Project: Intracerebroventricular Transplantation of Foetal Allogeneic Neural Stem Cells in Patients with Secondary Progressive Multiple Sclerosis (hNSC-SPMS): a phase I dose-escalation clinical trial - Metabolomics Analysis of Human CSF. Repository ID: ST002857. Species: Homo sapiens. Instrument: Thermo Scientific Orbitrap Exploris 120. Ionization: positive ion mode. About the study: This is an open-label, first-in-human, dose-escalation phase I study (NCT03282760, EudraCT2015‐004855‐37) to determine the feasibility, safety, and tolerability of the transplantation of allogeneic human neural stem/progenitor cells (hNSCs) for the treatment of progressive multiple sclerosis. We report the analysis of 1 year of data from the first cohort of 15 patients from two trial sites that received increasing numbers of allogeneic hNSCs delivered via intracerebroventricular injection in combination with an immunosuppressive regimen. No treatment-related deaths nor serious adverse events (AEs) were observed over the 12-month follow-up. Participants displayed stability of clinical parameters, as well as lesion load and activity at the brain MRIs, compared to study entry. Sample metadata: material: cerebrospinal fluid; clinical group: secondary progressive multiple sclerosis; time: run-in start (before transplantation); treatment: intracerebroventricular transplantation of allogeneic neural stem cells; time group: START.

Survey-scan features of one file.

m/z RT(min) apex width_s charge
281.052 3.30 2.2e5 2 -
771.125 3.30 2.1e5 3 -
322.078 3.30 1.8e5 3 -
834.598 3.30 1.5e5 5 -
158.413 3.30 1.2e5 2 -
382.044 3.30 1.1e5 3 -
578.128 3.31 7.6e5 2 -
448.117 3.31 5.0e5 2 -
618.125 3.31 4.8e5 4 -
167.055 3.31 3.1e5 3 -
207.032 3.31 2.2e5 2 -
596.138 3.31 1.9e5 4 -
359.029 3.31 1.7e5 3 -
73.046 3.31 1.5e5 2 -
431.917 3.31 1.2e5 2 -
620.125 3.31 3.5e5 2 -
227.955 3.31 1.7e5 5 -
449.114 3.31 1.6e5 2 -
693.106 3.31 1.4e5 1 -
375.095 3.32 2.0e5 2 -
190.071 3.32 1.9e5 1 -
429.089 3.32 4.4e5 3 1
264.090 3.32 3.7e5 2 -
149.045 3.32 3.0e5 2 -
373.081 3.32 2.7e5 2 -
299.079 3.32 1.4e5 2 -
357.073 3.32 1.4e5 2 -
658.224 3.33 7.5e5 3 1
374.097 3.33 5.9e5 2 -
658.131 3.33 5.2e5 3 1
769.125 3.33 4.5e5 3 1
640.143 3.33 3.9e5 2 -
691.109 3.33 3.3e5 1 -
654.210 3.33 2.5e5 4 1
226.060 3.33 2.2e5 2 -
615.164 3.33 2.2e5 4 -
705.135 3.33 2.0e5 3 -
242.074 3.33 1.8e5 3 -
150.128 3.33 1.5e5 3 -
357.067 3.33 5.6e5 3 -
